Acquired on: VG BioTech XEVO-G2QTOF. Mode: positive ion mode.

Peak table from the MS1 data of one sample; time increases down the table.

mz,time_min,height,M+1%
897.609,11.56,6.4e2,-
490.288,11.56,5.4e2,-
612.505,11.56,7.6e2,-
226.179,11.56,7.5e2,14
607.280,11.56,6.6e2,-
700.561,11.56,6.2e2,-
349.178,11.56,5.6e2,-
897.577,11.57,9.0e2,-
589.409,11.57,1.7e3,26
338.342,11.57,5.6e2,-
766.531,11.57,5.2e2,-
853.580,11.57,1.3e3,-
656.537,11.57,8.6e2,-
809.540,11.57,1.5e3,-
524.449,11.57,5.1e2,-
240.161,11.57,7.8e2,-
568.476,11.57,5.5e2,-
153.138,11.58,6.8e2,-
854.560,11.58,5.9e2,-
457.331,11.58,6.8e2,-
226.185,11.58,5.5e2,-
124.087,11.58,7.6e2,-
612.500,11.58,5.5e2,-
501.355,11.59,1.0e3,-
545.382,11.59,1.3e3,33
678.472,11.59,6.3e2,-
656.535,11.59,5.9e2,-
281.296,11.59,7.0e2,-
130.159,11.59,6.5e2,9
501.357,11.60,1.1e3,48
941.615,11.60,6.8e2,-
678.465,11.60,6.0e2,-
589.398,11.60,9.3e2,-
897.593,11.60,9.7e2,-
457.326,11.60,9.2e2,-
634.442,11.60,7.0e2,-
589.419,11.61,1.1e3,-
590.414,11.61,5.6e2,-
245.117,11.61,6.3e2,-
413.303,11.62,7.4e2,-
809.542,11.62,9.1e2,-
245.115,11.62,8.3e2,-
171.149,11.62,7.1e2,-
633.432,11.63,1.1e3,28
765.527,11.63,6.9e2,-
240.163,11.63,6.0e2,-
765.515,11.64,7.7e2,-
589.399,11.64,6.6e2,-
853.561,11.64,8.4e2,29
721.482,11.64,7.7e2,-
226.177,11.64,6.6e2,-
809.524,11.64,6.3e2,-
633.442,11.65,6.3e2,-
897.608,11.66,6.3e2,-
226.181,11.66,6.2e2,21
335.202,11.66,5.1e2,-
289.139,11.66,6.0e2,-
225.166,11.68,9.3e2,-
245.111,11.68,6.3e2,-
525.230,11.69,6.4e2,32
349.180,11.70,8.0e2,-
240.160,11.70,9.0e2,-
245.115,11.70,7.9e2,-
419.316,11.71,8.8e2,-
349.177,11.71,7.8e2,-
226.184,11.72,6.1e2,27
365.171,11.72,5.1e2,20
158.118,11.72,8.2e2,-
245.117,11.73,8.4e2,-
349.173,11.73,5.3e2,-
226.178,11.74,7.2e2,16
351.191,11.74,5.2e2,-
225.170,11.74,9.2e2,-
349.181,11.74,5.8e2,-
240.158,11.75,7.3e2,-
226.181,11.75,7.2e2,-
525.229,11.76,5.5e2,-
245.117,11.76,1.0e3,-
171.151,11.76,5.5e2,-
289.143,11.77,7.0e2,-
226.179,11.77,6.8e2,-
158.119,11.77,6.1e2,-
349.178,11.77,6.4e2,-
637.409,11.78,6.4e2,-
226.183,11.78,5.7e2,-
225.168,11.78,9.1e2,-
335.197,11.78,7.3e2,-
171.150,11.79,5.2e2,20
335.201,11.80,6.6e2,-
153.142,11.80,5.1e2,-
240.158,11.81,7.2e2,-
226.181,11.81,6.6e2,-
240.161,11.83,8.4e2,-
226.178,11.83,5.5e2,-
245.115,11.85,9.0e2,-
351.191,11.85,5.1e2,-
226.177,11.86,7.2e2,-
226.181,11.89,7.2e2,-
321.316,11.89,7.2e2,-
228.198,11.89,5.2e2,-
289.141,11.90,7.0e2,-
340.351,11.90,6.7e2,-
349.179,11.90,6.1e2,25
367.188,11.90,6.1e2,-
245.118,11.90,9.5e2,-
245.114,11.91,8.3e2,-
289.142,11.91,5.8e2,-
925.618,11.92,6.7e2,-
526.320,11.92,8.4e2,34
504.306,11.92,6.1e2,62
236.966,11.93,5.3e2,-
925.636,11.94,6.7e2,-
837.584,11.94,7.5e2,-
881.595,11.94,7.5e2,-
240.159,11.94,7.8e2,-
969.658,11.94,6.3e2,-
837.568,11.96,8.1e2,-
705.496,11.97,8.4e2,-
146.981,11.97,5.7e2,-
335.199,11.97,6.2e2,-
225.169,11.98,7.8e2,-
749.516,11.98,8.4e2,44
881.614,11.99,6.0e2,69
617.441,11.99,6.5e2,-
705.490,11.99,8.0e2,-
661.466,11.99,8.3e2,-
837.563,11.99,8.0e2,-
245.115,11.99,7.8e2,-
335.199,11.99,5.6e2,-
793.546,12.00,9.7e2,-
881.594,12.00,7.4e2,-
749.527,12.00,7.7e2,-
349.181,12.00,5.3e2,-
349.176,12.01,5.5e2,-
236.961,12.01,6.0e2,-
573.417,12.01,6.6e2,-
749.512,12.02,7.8e2,-
617.447,12.02,6.3e2,-
617.439,12.02,5.9e2,-
705.488,12.03,6.1e2,55
245.115,12.03,8.9e2,-
837.572,12.03,5.7e2,-
485.364,12.03,5.6e2,24
289.140,12.04,5.6e2,-
240.160,12.05,8.2e2,-
225.168,12.05,8.2e2,-
661.464,12.06,5.3e2,-
225.170,12.07,6.2e2,-
335.199,12.07,5.9e2,-
171.149,12.08,6.5e2,-
466.338,12.09,8.1e2,-
146.980,12.09,5.8e2,-
245.117,12.10,8.0e2,-
427.378,12.10,1.5e3,-
466.343,12.11,5.9e2,-
240.159,12.12,6.7e2,-
367.190,12.12,5.6e2,-
234.964,12.12,5.5e2,-
225.171,12.12,6.0e2,-
226.179,12.13,7.6e2,-
335.198,12.13,6.2e2,-
349.181,12.13,5.5e2,30
245.115,12.14,7.7e2,-
240.159,12.15,5.9e2,-
427.382,12.15,9.6e2,36
335.198,12.16,6.2e2,-
245.116,12.17,8.6e2,-
289.142,12.17,5.8e2,-
171.152,12.17,5.9e2,-
124.087,12.19,8.1e2,-
226.180,12.19,7.2e2,-
240.160,12.19,6.8e2,-
236.960,12.20,5.5e2,-
465.328,12.21,5.5e2,-
153.136,12.21,6.1e2,-
158.118,12.22,7.1e2,-
349.177,12.23,7.2e2,-
226.179,12.23,6.4e2,-
234.962,12.23,5.6e2,-
104.108,12.24,5.8e2,-
245.116,12.25,8.6e2,-
153.138,12.29,7.1e2,-
171.149,12.30,7.9e2,-
236.963,12.30,5.3e2,-
245.113,12.30,7.2e2,-
234.964,12.30,6.6e2,-
335.197,12.30,5.1e2,-
289.142,12.31,6.2e2,-
158.117,12.31,5.6e2,-
240.161,12.31,6.9e2,-
289.140,12.32,6.4e2,10
158.117,12.33,6.8e2,-
240.158,12.34,7.2e2,-
226.183,12.35,6.0e2,-
234.960,12.36,5.5e2,-
245.116,12.37,8.1e2,-
349.175,12.37,5.2e2,-
240.164,12.38,6.0e2,-
104.107,12.38,8.4e2,-
240.160,12.39,6.7e2,-
289.143,12.39,5.6e2,-
349.178,12.39,5.6e2,-
245.116,12.42,6.9e2,22
558.099,12.42,7.1e2,-
289.139,12.43,5.1e2,-
559.094,12.43,7.0e2,-
85.076,12.43,1.3e3,-
335.200,12.44,5.2e2,-
559.088,12.44,6.4e2,-
536.167,12.44,8.1e2,-
289.144,12.44,6.0e2,-
557.095,12.45,1.6e3,-
559.101,12.45,5.6e2,-
240.159,12.45,6.8e2,20
236.963,12.45,6.0e2,-
558.102,12.46,7.7e2,-
569.364,12.46,5.4e2,-
226.180,12.48,7.5e2,-
254.156,12.50,5.1e2,-
225.168,12.51,8.6e2,-
245.115,12.51,7.6e2,-
349.176,12.51,5.9e2,-
335.197,12.51,5.4e2,-
240.159,12.51,7.8e2,-
124.086,12.52,6.6e2,-
240.160,12.54,5.5e2,-
236.965,12.54,5.2e2,-
335.200,12.55,5.4e2,-
226.181,12.56,6.8e2,-
236.961,12.56,5.3e2,-
349.178,12.56,6.0e2,-
146.980,12.57,1.1e3,8
153.138,12.57,1.1e3,-
289.140,12.57,5.9e2,-
130.159,12.58,7.4e2,-
85.076,12.58,1.3e3,-
225.168,12.58,8.9e2,-
245.115,12.58,7.2e2,-
226.180,12.60,1.1e3,-
240.161,12.60,8.6e2,-
254.154,12.60,6.1e2,-
202.180,12.61,6.1e2,-
335.198,12.61,5.7e2,-
236.963,12.61,5.4e2,-
200.165,12.61,6.1e2,-
104.107,12.63,1.3e3,-
158.115,12.63,5.1e2,-
254.155,12.64,5.2e2,-
349.176,12.64,5.1e2,-
112.087,12.65,7.4e2,-
236.965,12.66,6.4e2,-
245.116,12.67,7.1e2,-
240.159,12.68,5.2e2,-
234.961,12.68,5.7e2,-
240.161,12.72,5.2e2,-
236.963,12.73,6.2e2,-
289.141,12.73,5.8e2,-
234.962,12.74,5.1e2,-
124.087,12.75,1.1e3,11
146.979,12.75,6.4e2,-
245.114,12.75,6.0e2,-
335.202,12.76,5.2e2,-
146.981,12.77,6.7e2,-
382.932,12.77,5.8e2,-
284.912,12.77,1.5e3,-
158.118,12.77,1.4e3,20
286.908,12.77,5.7e2,-
104.108,12.77,5.5e2,-
485.105,12.78,1.5e3,-
365.117,12.78,1.5e3,35
354.935,12.78,1.3e3,-
251.140,12.78,1.2e3,-
121.065,12.78,1.0e3,-
125.972,12.78,1.0e3,-
182.022,12.78,1.0e3,-
114.017,12.78,9.6e2,-
144.987,12.78,9.1e2,-
425.157,12.78,9.1e2,19
392.043,12.78,8.7e2,-
163.036,12.78,7.5e2,-
99.971,12.78,6.9e2,-
226.011,12.78,6.3e2,-
98.961,12.78,6.2e2,-
463.160,12.78,5.5e2,-
142.086,12.78,1.4e3,-
354.931,12.78,1.3e3,38
335.071,12.78,9.9e2,-
190.978,12.78,9.5e2,-
411.098,12.78,9.2e2,22
313.906,12.78,9.0e2,-
337.090,12.78,8.1e2,-
138.054,12.78,7.8e2,-
351.068,12.78,7.7e2,-
99.968,12.78,7.3e2,-
137.963,12.78,5.5e2,-
203.562,12.78,5.9e2,27
176.010,12.78,5.4e2,-
178.990,12.78,1.3e3,-
145.048,12.78,7.1e2,-
343.919,12.78,5.6e2,-
163.039,12.78,1.3e3,-
127.038,12.79,8.7e2,-
200.027,12.79,7.5e2,-
337.272,12.79,7.2e2,-
160.025,12.79,7.0e2,-
236.989,12.79,5.8e2,-
225.195,12.79,1.7e3,18
302.898,12.79,1.2e3,-
343.925,12.79,8.0e2,-
84.081,12.79,6.2e2,-
220.538,12.79,1.2e3,-
148.061,12.79,1.2e3,-
465.171,12.79,8.9e2,-
309.009,12.79,5.7e2,-
399.041,12.79,5.6e2,-
130.050,12.79,1.2e3,-
137.963,12.79,6.8e2,-
110.007,12.79,6.8e2,-
282.998,12.79,5.8e2,-
176.970,12.79,5.1e2,-
195.993,12.79,1.5e3,-
113.101,12.79,1.4e3,-
153.959,12.79,5.2e2,-
187.983,12.80,1.4e3,-
195.995,12.80,1.3e3,-
181.989,12.80,1.1e3,-
158.986,12.80,8.4e2,-
154.967,12.80,8.4e2,-
99.969,12.80,6.8e2,-
92.502,12.80,6.1e2,-
291.890,12.80,1.1e3,-
109.521,12.80,7.6e2,-
91.007,12.80,7.2e2,-
293.884,12.80,1.0e3,-
144.987,12.80,5.6e2,-
201.976,12.80,1.0e3,-
125.986,12.80,8.7e2,-
99.512,12.80,7.6e2,-
176.089,12.80,7.3e2,-
284.911,12.80,7.0e2,-
231.975,12.80,5.4e2,-
141.958,12.80,1.6e3,-
291.887,12.80,1.2e3,-
89.506,12.80,1.0e3,-
174.956,12.80,1.0e3,-
167.012,12.80,9.3e2,-
132.530,12.80,7.9e2,-
114.016,12.81,1.0e3,-
176.952,12.81,6.2e2,-
117.959,12.81,5.3e2,-
201.972,12.81,6.5e2,-
115.964,12.81,1.2e3,-
174.953,12.81,6.9e2,-
102.033,12.82,6.2e2,-
113.099,12.82,5.9e2,-
256.916,12.82,7.0e2,20
158.961,12.86,1.1e3,-
149.988,12.87,9.8e2,-
154.965,12.87,5.9e2,-
165.983,12.88,8.8e2,-
167.998,12.88,9.8e2,-
140.992,12.88,5.4e2,-
126.972,12.88,1.2e3,-
172.957,12.89,1.5e3,-
174.955,12.89,1.1e3,-
241.882,12.90,7.4e2,-
256.915,12.92,8.8e2,-
284.909,12.92,6.0e2,-
258.886,12.92,5.3e2,-
354.839,12.92,6.1e2,-
341.809,12.93,5.3e2,-
254.915,12.93,1.3e3,-
186.956,12.96,9.0e2,-
90.506,12.96,5.6e2,-
144.982,12.97,5.3e2,-
182.962,12.98,6.0e2,-
110.521,13.00,9.2e2,-
199.989,13.01,5.5e2,-
110.521,13.04,6.4e2,-
199.988,13.05,7.8e2,24
195.994,13.05,5.7e2,-
169.968,13.06,5.3e2,-
169.977,13.08,1.1e3,11
96.960,13.08,6.1e2,-
154.967,13.09,6.3e2,-
186.983,13.09,5.8e2,-
98.512,13.09,5.5e2,-
171.993,13.09,1.4e3,-
159.964,13.10,6.0e2,-
182.959,13.11,5.7e2,-
195.992,13.11,5.6e2,-
159.965,13.13,5.4e2,-
182.962,13.14,5.7e2,-
184.986,13.15,6.8e2,-
159.963,13.16,6.7e2,-
156.968,13.17,5.1e2,-
128.951,13.18,1.7e3,-
184.985,13.20,8.4e2,-
154.966,13.20,5.2e2,-
156.966,13.21,5.3e2,-
